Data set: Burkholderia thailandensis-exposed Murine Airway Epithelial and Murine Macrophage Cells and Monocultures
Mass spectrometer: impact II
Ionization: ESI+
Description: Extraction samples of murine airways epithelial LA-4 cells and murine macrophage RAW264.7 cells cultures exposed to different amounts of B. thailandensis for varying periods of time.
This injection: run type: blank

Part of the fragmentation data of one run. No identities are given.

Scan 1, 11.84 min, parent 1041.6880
#Ion m/z	I(rel)
104.1068	70
184.0731	100
258.1105	3
478.3299	6
496.3399	80
528.3455	4
544.3400	2
546.3559	64
1039.6724	3
1041.6880	88

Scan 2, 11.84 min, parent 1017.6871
#Ion m/z	I(rel)
104.1069	17
184.0732	100
185.0766	5
496.3404	21
522.3553	7
1017.6878	34

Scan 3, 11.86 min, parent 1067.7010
#Ion m/z	I(rel)
104.1069	25
184.0730	100
496.3401	10
522.3546	8
546.3552	15
570.3558	7
1065.6857	15
1067.7004	30

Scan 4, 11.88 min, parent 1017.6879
#Ion m/z	I(rel)
104.1066	13
184.0729	100
185.0758	5
496.3394	21
522.3547	7
1017.6862	32

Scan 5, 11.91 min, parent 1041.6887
#Ion m/z	I(rel)
104.1066	25
184.0730	100
496.3397	19
522.3559	7
546.3557	14
1039.6694	3
1041.6855	28

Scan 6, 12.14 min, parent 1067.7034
#Ion m/z	I(rel)
104.1069	100
184.0731	58
485.2642	29
522.3559	44
544.3372	35
546.3549	34
1065.6823	42
1067.7002	70

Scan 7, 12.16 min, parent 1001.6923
#Ion m/z	I(rel)
104.1068	92
184.0731	78
240.0997	5
480.3452	76
522.3557	87
1001.6921	100

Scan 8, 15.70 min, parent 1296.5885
#Ion m/z	I(rel)
637.3041	5
659.2867	100
974.9587	3
977.9357	22
1296.5857	34

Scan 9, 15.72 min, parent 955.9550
#Ion m/z	I(rel)
525.1792	3
581.2424	30
637.3042	100

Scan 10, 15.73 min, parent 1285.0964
#Ion m/z	I(rel)
581.2427	10
637.3043	100
659.2859	62
966.9448	11
1273.6018	41
1285.0955	19

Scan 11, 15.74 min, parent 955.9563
#Ion m/z	I(rel)
525.1797	3
581.2421	32
637.3042	100

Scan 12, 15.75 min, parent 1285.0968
#Ion m/z	I(rel)
581.2402	9
637.3048	100
659.2874	62
966.4419	11
1273.5990	44
1285.0928	20

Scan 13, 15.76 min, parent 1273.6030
#Ion m/z	I(rel)
581.2427	17
637.3051	100
638.3087	39
639.3115	8
1273.6016	29

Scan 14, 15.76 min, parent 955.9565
#Ion m/z	I(rel)
525.1807	3
581.2422	31
637.3046	100

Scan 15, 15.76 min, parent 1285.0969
#Ion m/z	I(rel)
581.2442	10
637.3049	100
659.2863	64
966.9451	14
1273.5995	43
1285.0940	19

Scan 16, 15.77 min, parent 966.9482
#Ion m/z	I(rel)
581.2420	29
637.3043	100
654.3309	6
659.2858	75
966.9460	67

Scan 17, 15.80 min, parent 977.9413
#Ion m/z	I(rel)
637.3056	15
659.2872	100
975.4625	6
977.9379	82

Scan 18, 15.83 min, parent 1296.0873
#Ion m/z	I(rel)
637.3054	5
659.2873	100
660.2906	36
661.2939	7
977.9374	17
1293.6101	3

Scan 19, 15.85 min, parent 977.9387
#Ion m/z	I(rel)
637.3050	10
659.2867	100
660.2903	36
975.4595	4
977.9375	85

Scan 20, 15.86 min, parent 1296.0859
#Ion m/z	I(rel)
637.3058	5
659.2869	100
660.2906	34
661.2939	7
977.9366	17
1293.6079	2

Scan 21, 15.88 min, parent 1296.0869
#Ion m/z	I(rel)
637.3050	5
659.2875	100
660.2910	35
661.2936	7
977.9364	13

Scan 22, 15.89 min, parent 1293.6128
#Ion m/z	I(rel)
637.3055	9
659.2870	100
660.2903	30
661.2930	4
977.9371	18
1293.6085	3

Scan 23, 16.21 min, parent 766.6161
#Ion m/z	I(rel)
81.0181	26
122.0572	5
150.0888	10
178.1208	12
206.1510	12
221.1750	76
236.1623	22
250.1770	100
266.1727	23
362.3031	10
408.3076	60

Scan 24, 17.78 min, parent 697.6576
#Ion m/z	I(rel)
184.0732	51
360.3236	100

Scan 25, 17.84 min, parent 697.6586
#Ion m/z	I(rel)
86.0963	4
125.0000	3
184.0730	100
360.3231	32

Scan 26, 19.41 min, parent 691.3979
#Ion m/z	I(rel)
86.0956	5
184.0730	100
689.5592	15
691.3965	41

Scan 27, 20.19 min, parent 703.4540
#Ion m/z	I(rel)
86.0966	1
124.9999	1
184.0737	25
703.4550	100

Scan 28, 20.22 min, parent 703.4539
#Ion m/z	I(rel)
86.0963	3
184.0738	90
703.4561	100

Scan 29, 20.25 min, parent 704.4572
#Ion m/z	I(rel)
184.0739	100
704.4604	24

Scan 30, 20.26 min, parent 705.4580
#Ion m/z	I(rel)
184.0739	100
703.4570	46

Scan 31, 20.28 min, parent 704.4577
#Ion m/z	I(rel)
86.0965	2
184.0732	100
704.4563	19

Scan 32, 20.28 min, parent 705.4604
#Ion m/z	I(rel)
86.0964	3
184.0732	100
703.4534	33

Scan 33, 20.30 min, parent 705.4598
#Ion m/z	I(rel)
184.0726	100
703.4519	22

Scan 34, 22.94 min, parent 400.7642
#Ion m/z	I(rel)
86.0959	21
124.9996	9
184.0732	100
264.2690	5
371.2443	17
372.2451	9
380.2515	14
389.2554	17
390.2542	8

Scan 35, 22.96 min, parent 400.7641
#Ion m/z	I(rel)
86.0961	21
102.0914	4
184.0730	100
264.2697	5
294.1568	5
371.2453	20
380.2516	19
381.2489	8
389.2560	17
390.2560	7
